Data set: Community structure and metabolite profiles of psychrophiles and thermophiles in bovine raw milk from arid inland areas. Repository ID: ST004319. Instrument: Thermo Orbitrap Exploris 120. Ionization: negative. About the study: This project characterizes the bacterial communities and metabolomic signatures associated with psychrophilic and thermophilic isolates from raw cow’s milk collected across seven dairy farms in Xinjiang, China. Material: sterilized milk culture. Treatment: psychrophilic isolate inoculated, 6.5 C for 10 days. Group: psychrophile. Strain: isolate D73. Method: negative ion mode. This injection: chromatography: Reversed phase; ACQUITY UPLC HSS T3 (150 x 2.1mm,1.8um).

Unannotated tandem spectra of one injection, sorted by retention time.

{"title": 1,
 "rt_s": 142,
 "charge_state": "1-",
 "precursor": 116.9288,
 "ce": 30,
 "data": {"73.0298": 2,"99.9261": 2,"116.9289": 100}}

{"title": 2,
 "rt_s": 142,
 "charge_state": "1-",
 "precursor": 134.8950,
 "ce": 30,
 "data": {"40.9322": 10,"42.4423": 8,"105.3633": 9,"134.8950": 100}}

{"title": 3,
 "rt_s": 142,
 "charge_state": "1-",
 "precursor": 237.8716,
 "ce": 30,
 "data": {"50.3128": 14,"56.5591": 13,"64.0443": 14,"130.4699": 12,"131.2660": 12,"219.7127": 13,"237.8716": 100}}

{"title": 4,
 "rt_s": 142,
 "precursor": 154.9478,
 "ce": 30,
 "data": {"55.0091": 39,"96.8824": 39,"111.0205": 72,"154.9485": 100}}

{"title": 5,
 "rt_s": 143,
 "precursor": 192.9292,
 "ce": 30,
 "data": {"144.8824": 12,"155.6592": 15,"174.9014": 100}}

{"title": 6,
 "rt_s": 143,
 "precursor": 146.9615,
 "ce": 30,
 "data": {"42.9220": 49,"44.9982": 97,"88.0963": 50,"99.1304": 50,"102.9339": 91,"118.9669": 100}}

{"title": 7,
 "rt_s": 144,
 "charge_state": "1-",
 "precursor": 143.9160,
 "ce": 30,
 "data": {"53.0681": 1,"99.9261": 100,"100.9266": 3,"143.9160": 29}}

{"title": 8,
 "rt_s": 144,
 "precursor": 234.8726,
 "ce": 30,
 "data": {"91.2141": 14,"98.7884": 14,"216.8644": 14,"234.8727": 100}}

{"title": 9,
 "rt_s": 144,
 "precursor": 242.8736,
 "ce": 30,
 "data": {"110.3423": 23,"125.3517": 24,"242.8737": 100}}

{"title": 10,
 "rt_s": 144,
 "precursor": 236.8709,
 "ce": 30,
 "data": {"65.2152": 19,"70.0718": 19,"78.8668": 19,"236.8711": 100}}

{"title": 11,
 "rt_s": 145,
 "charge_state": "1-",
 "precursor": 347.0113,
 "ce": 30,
 "data": {"54.5154": 93,"75.2268": 96,"118.6592": 98,"150.5567": 100,"186.0308": 87,"238.8923": 100}}

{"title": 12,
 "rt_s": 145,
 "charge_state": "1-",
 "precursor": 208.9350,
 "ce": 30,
 "data": {"94.0120": 94,"144.1130": 100,"151.1335": 100,"173.1909": 84}}

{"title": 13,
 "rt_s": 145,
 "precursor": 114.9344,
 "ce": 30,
 "data": {"41.7036": 7,"43.5069": 7,"59.0143": 11,"62.7860": 7,"66.0398": 7,"97.7677": 8,"107.3943": 7,"114.9345": 100}}

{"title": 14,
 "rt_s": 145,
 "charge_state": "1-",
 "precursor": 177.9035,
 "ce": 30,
 "data": {"41.5789": 28,"105.3436": 29,"166.5194": 26,"177.9041": 100}}

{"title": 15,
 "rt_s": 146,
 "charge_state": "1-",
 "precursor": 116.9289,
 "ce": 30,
 "data": {"73.0297": 2,"99.9260": 2,"116.9289": 100}}

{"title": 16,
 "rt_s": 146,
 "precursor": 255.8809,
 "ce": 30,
 "data": {"125.1210": 74,"237.8708": 100,"255.8830": 84}}

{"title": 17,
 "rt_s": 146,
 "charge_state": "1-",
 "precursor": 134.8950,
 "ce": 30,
 "data": {"74.0134": 8,"86.9413": 9,"134.8952": 100}}

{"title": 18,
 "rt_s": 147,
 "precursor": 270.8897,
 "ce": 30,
 "data": {"114.9345": 100,"204.9906": 43,"225.7504": 42,"229.1267": 35}}

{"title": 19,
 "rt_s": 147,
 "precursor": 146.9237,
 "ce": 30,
 "data": {"44.9985": 93,"57.0348": 70,"85.0802": 62,"102.9343": 100,"112.9015": 77,"118.9664": 90}}

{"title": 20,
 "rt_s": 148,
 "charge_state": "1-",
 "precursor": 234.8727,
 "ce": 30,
 "data": {"157.1071": 15,"234.8730": 100}}

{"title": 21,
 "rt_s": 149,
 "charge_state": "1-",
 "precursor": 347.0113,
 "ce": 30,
 "data": {"59.6081": 100,"86.3964": 95,"113.7720": 93,"139.9330": 96,"171.0012": 92}}

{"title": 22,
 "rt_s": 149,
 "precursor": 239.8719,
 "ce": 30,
 "data": {"64.9558": 26,"178.9017": 20,"221.8623": 30,"239.8714": 100}}

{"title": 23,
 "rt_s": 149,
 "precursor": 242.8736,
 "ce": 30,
 "data": {"52.6268": 23,"155.7807": 28,"180.0746": 25,"242.8731": 100}}

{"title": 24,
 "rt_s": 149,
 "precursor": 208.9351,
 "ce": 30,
 "data": {"50.8044": 100,"51.3805": 100,"52.0009": 96,"53.8822": 91,"58.7851": 87,"66.5498": 95}}

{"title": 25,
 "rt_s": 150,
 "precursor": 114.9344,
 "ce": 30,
 "data": {"44.9982": 3,"56.9374": 2,"59.0141": 4,"71.0142": 5,"71.0505": 4,"97.9317": 2,"102.9889": 5,"114.9344": 100}}

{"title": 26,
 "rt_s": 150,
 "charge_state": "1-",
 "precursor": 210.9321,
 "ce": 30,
 "data": {"48.0884": 84,"48.3225": 80,"56.5213": 89,"66.6573": 100,"75.0837": 82,"78.4081": 88,"157.6602": 84,"167.2056": 89}}

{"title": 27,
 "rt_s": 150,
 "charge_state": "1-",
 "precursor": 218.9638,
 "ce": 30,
 "data": {"61.3318": 79,"62.7938": 70,"73.1152": 72,"76.8577": 81,"82.3547": 80,"82.8289": 71,"96.5286": 75,"136.5612": 74,"164.4518": 100}}

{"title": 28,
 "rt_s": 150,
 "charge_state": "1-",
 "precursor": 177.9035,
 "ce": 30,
 "data": {"43.1344": 27,"59.4048": 31,"170.1029": 25,"177.9033": 100}}

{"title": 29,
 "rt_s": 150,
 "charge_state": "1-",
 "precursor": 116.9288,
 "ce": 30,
 "data": {"73.0297": 2,"99.9260": 2,"116.9289": 100}}

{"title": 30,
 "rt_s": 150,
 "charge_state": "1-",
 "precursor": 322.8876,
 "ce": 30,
 "data": {"66.0632": 93,"138.0184": 86,"174.9570": 100,"309.9488": 79}}

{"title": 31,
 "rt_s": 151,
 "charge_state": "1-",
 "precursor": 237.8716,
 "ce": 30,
 "data": {"56.0849": 3,"92.0950": 2,"98.0251": 9,"116.9283": 5,"121.9005": 2,"159.8950": 3,"182.0133": 2,"237.8717": 100}}

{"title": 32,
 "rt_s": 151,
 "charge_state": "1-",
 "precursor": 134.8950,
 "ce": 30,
 "data": {"40.9759": 6,"41.0038": 8,"64.0192": 8,"134.8949": 100}}

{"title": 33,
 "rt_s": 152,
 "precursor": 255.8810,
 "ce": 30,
 "data": {"139.5147": 43,"237.8703": 94,"255.8828": 100}}

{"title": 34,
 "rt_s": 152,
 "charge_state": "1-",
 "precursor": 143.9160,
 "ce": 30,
 "data": {"63.9979": 1,"99.9260": 100,"100.0770": 2,"100.9262": 3,"102.0559": 2,"143.9160": 29}}

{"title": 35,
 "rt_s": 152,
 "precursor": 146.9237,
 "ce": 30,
 "data": {"43.2163": 47,"44.9984": 65,"57.8380": 44,"102.9341": 81,"118.9666": 100,"131.6637": 49}}

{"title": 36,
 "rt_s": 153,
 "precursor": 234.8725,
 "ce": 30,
 "data": {"64.3761": 16,"96.8463": 17,"217.3821": 17,"234.8717": 100}}

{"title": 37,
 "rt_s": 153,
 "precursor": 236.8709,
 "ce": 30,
 "data": {"50.8232": 28,"72.5308": 28,"73.5841": 26,"80.1443": 28,"82.9143": 25,"140.2953": 25,"163.6177": 27,"185.4992": 26,"236.8717": 100}}

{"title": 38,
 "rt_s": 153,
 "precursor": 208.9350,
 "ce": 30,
 "data": {"66.0358": 70,"89.0250": 67,"121.0300": 100,"191.7777": 67}}

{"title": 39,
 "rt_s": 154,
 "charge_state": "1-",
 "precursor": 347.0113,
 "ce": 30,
 "data": {"86.1902": 79,"110.8459": 88,"161.2586": 92,"201.3304": 87,"217.2004": 100,"237.3563": 83}}

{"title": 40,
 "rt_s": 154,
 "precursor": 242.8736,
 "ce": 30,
 "data": {"52.8057": 23,"69.9429": 28,"70.8061": 25,"82.1928": 22,"123.1861": 25,"130.7813": 24,"242.8735": 100}}

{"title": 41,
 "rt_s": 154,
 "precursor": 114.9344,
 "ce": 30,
 "data": {"48.9423": 8,"56.0349": 10,"56.9983": 9,"64.9616": 8,"67.9183": 8,"74.0027": 8,"98.1076": 8,"106.8661": 8,"107.0348": 8,"114.9345": 100}}

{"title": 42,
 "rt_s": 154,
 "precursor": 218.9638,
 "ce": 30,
 "data": {"67.6345": 100,"67.7848": 92,"79.1189": 89}}

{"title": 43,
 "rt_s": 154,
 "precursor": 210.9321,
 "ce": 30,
 "data": {"55.1796": 100,"59.9649": 86,"124.8595": 96,"203.1542": 93}}

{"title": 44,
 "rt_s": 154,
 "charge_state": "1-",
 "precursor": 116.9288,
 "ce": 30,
 "data": {"73.0297": 2,"99.9260": 2,"116.9288": 100}}

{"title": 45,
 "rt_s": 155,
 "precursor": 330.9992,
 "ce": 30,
 "data": {"50.4468": 100,"81.6205": 93,"137.1916": 89,"245.0044": 84}}

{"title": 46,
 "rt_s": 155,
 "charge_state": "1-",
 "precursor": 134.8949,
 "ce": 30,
 "data": {"50.5208": 9,"86.7066": 9,"96.4174": 10,"134.8953": 100}}

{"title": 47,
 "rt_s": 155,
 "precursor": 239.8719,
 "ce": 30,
 "data": {"62.6322": 17,"82.4424": 20,"187.7732": 17,"239.8721": 100}}

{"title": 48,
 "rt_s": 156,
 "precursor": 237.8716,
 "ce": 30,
 "data": {"71.9230": 12,"122.8690": 11,"210.8585": 13,"237.8713": 100}}

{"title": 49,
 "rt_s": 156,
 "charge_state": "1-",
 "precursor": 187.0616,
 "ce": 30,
 "data": {"125.0983": 100,"143.0727": 83,"148.9837": 58,"187.0599": 77}}

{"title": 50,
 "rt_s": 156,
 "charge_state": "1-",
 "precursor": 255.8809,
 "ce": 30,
 "data": {"54.3425": 56,"198.9928": 67,"228.3899": 64,"255.8793": 100}}

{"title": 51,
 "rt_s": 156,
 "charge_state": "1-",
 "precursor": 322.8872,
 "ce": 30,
 "data": {"52.7693": 71,"75.1348": 83,"83.1130": 90,"174.9568": 100,"180.5998": 76}}

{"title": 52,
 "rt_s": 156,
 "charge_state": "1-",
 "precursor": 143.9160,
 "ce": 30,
 "data": {"99.0448": 1,"99.9261": 100,"100.0773": 2,"100.9263": 2,"143.9160": 29}}

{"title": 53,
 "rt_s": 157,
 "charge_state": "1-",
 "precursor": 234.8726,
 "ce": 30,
 "data": {"53.1690": 16,"106.9663": 18,"234.8723": 100}}

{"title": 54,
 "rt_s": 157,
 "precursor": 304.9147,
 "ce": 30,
 "data": {"71.5309": 14,"87.7567": 13,"146.9618": 31,"174.9565": 100}}

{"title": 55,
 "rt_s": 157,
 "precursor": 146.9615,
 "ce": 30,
 "data": {"40.6419": 30,"44.9985": 51,"88.5448": 36,"102.9338": 62,"116.6655": 32,"118.9666": 100,"119.8079": 42,"121.4838": 38}}

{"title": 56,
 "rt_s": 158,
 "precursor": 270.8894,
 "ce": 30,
 "data": {"58.5289": 49,"114.9348": 100}}

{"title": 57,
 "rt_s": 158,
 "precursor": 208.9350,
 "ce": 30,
 "data": {"55.6455": 92,"63.0124": 100}}

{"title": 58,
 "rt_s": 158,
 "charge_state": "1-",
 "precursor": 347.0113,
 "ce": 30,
 "data": {"55.9598": 78,"67.8828": 93,"199.0356": 100,"314.7725": 83,"325.1739": 82}}

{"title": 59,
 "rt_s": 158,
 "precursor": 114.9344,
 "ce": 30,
 "data": {"44.9982": 2,"59.0140": 5,"71.0141": 3,"71.0502": 4,"97.9320": 3,"102.9891": 5,"114.9344": 100}}

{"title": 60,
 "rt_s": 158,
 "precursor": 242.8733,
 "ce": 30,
 "data": {"55.9431": 17,"151.9743": 18,"170.2176": 18,"242.8738": 100}}

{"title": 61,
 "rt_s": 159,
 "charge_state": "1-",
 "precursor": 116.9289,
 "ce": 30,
 "data": {"73.0297": 2,"99.9260": 2,"116.9289": 100}}

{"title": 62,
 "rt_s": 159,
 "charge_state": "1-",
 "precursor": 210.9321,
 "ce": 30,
 "data": {"50.6080": 91,"52.2772": 96,"54.1620": 100,"125.1350": 94}}

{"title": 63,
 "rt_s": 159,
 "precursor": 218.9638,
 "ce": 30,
 "data": {"51.3388": 100,"58.3642": 92,"95.2807": 81,"172.9593": 90}}

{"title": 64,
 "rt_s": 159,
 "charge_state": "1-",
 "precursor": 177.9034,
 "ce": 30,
 "data": {"73.5745": 34,"83.2741": 30,"122.4218": 32,"137.6647": 37,"151.8961": 28,"177.9036": 100}}

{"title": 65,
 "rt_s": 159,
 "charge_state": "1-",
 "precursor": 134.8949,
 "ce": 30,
 "data": {"42.0777": 10,"74.1200": 8,"106.2612": 8,"125.7160": 9,"134.8953": 100}}

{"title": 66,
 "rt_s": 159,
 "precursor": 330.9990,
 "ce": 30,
 "data": {"69.5118": 99,"88.4707": 81,"98.7778": 94,"134.5906": 98,"146.3479": 100}}

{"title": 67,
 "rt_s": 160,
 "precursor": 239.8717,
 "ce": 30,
 "data": {"65.8975": 27,"105.9739": 25,"228.1683": 24,"239.8724": 100}}

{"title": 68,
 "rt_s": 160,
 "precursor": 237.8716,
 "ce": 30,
 "data": {"52.5111": 15,"53.5213": 12,"84.2444": 14,"231.2655": 13,"237.8718": 100}}

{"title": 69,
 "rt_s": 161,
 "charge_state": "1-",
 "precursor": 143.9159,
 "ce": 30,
 "data": {"52.0245": 1,"55.9280": 1,"71.0142": 2,"99.9260": 100,"100.9265": 2,"124.9888": 1,"143.9160": 30}}

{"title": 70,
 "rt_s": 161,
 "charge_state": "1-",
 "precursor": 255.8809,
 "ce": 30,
 "data": {"51.9860": 45,"143.8970": 49,"193.8666": 51,"255.8827": 100}}

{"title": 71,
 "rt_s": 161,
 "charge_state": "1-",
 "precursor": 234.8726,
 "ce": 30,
 "data": {"50.1227": 16,"67.2985": 18,"114.4467": 17,"164.6024": 17,"234.8713": 100}}

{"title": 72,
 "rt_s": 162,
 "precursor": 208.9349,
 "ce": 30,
 "data": {"70.1012": 85,"74.0480": 87,"91.0555": 100}}

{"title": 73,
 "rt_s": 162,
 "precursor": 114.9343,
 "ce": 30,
 "data": {"59.0140": 4,"71.0141": 6,"71.0505": 5,"83.0266": 1,"83.0330": 2,"102.9889": 5,"114.9344": 100}}

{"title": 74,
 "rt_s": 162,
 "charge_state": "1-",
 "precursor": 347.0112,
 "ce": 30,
 "data": {"76.5208": 93,"78.6552": 86,"84.7215": 91,"88.8268": 86,"96.0714": 83,"100.6258": 80,"190.0970": 100}}

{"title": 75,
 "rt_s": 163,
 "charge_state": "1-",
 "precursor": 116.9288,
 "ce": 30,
 "data": {"73.0298": 2,"99.9260": 2,"116.9288": 100}}

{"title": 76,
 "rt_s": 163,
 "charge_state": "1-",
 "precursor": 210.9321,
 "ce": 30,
 "data": {"62.2975": 85,"62.7214": 88,"65.1547": 83,"91.8071": 93,"118.7661": 89,"131.6721": 100}}

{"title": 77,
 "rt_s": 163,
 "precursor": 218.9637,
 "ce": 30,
 "data": {"73.7203": 93,"123.4349": 93,"132.5938": 90,"183.5231": 100,"211.4570": 87}}

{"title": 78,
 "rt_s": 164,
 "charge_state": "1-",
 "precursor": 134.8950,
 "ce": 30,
 "data": {"47.6637": 10,"52.4615": 10,"52.7713": 10,"53.2114": 9,"72.2558": 10,"101.7525": 9,"134.8953": 100}}

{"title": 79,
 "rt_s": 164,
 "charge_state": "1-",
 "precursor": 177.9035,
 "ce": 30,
 "data": {"44.6026": 26,"52.9690": 30,"96.3139": 31,"177.9034": 100}}

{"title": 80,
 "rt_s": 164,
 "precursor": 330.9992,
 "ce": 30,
 "data": {"57.5597": 89,"70.3042": 84,"75.4287": 99,"82.3970": 76,"95.2283": 84,"108.3192": 86,"132.8251": 84,"146.6777": 100}}

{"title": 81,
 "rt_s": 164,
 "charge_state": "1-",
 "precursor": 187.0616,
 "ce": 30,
 "data": {"125.0979": 100,"143.0722": 100,"158.9295": 57,"187.0632": 74}}

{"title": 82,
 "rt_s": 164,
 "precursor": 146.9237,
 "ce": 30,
 "data": {"40.8439": 52,"44.9983": 98,"65.1628": 59,"102.9338": 75,"113.6052": 56,"118.9671": 100}}

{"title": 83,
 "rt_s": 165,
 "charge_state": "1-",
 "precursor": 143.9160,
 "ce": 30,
 "data": {"83.0263": 1,"83.0419": 1,"99.9261": 100,"100.0772": 2,"100.9264": 3,"136.0091": 1,"143.9161": 27}}

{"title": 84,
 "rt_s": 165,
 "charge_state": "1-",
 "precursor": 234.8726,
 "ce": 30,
 "data": {"51.1707": 15,"53.2542": 17,"62.1112": 15,"68.5755": 14,"70.8480": 14,"73.6305": 15,"74.6011": 15,"89.2706": 15,"117.1647": 15,"234.8743": 100}}

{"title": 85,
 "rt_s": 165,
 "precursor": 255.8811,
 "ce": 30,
 "data": {"166.2001": 46,"237.8713": 100,"255.8807": 86}}

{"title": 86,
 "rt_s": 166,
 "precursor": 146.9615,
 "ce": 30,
 "data": {"50.0257": 31,"74.0877": 27,"102.9341": 83,"105.0874": 31,"118.9670": 100,"135.9444": 29}}

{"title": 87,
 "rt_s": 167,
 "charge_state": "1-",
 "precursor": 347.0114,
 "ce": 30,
 "data": {"50.7053": 35,"51.1795": 38,"51.8308": 35,"52.4280": 39,"84.1728": 35,"96.5424": 36,"110.2187": 42,"128.4716": 38,"173.0470": 100,"247.3835": 43,"259.6421": 42,"301.6674": 39,"320.5288": 41,"336.7075": 34}}

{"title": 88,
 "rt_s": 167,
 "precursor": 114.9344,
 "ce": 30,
 "data": {"51.0219": 7,"78.5106": 7,"114.9345": 100}}

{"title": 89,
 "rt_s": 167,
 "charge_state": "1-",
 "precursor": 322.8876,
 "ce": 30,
 "data": {"52.5748": 89,"65.6620": 86,"76.4093": 95,"82.7540": 87,"83.0349": 85,"153.0076": 96,"299.8797": 100}}

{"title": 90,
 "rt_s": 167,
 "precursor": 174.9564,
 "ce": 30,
 "data": {"44.9984": 21,"85.0299": 2,"86.0333": 1,"111.0454": 2,"112.0485": 4,"118.9666": 9,"129.0561": 1,"130.0237": 1,"130.0594": 5,"146.0547": 2,"146.9616": 100,"155.9474": 3,"156.9449": 2,"174.9566": 9}}

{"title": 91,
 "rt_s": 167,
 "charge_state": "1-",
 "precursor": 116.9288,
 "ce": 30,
 "data": {"73.0297": 2,"99.9261": 2,"116.9289": 100}}
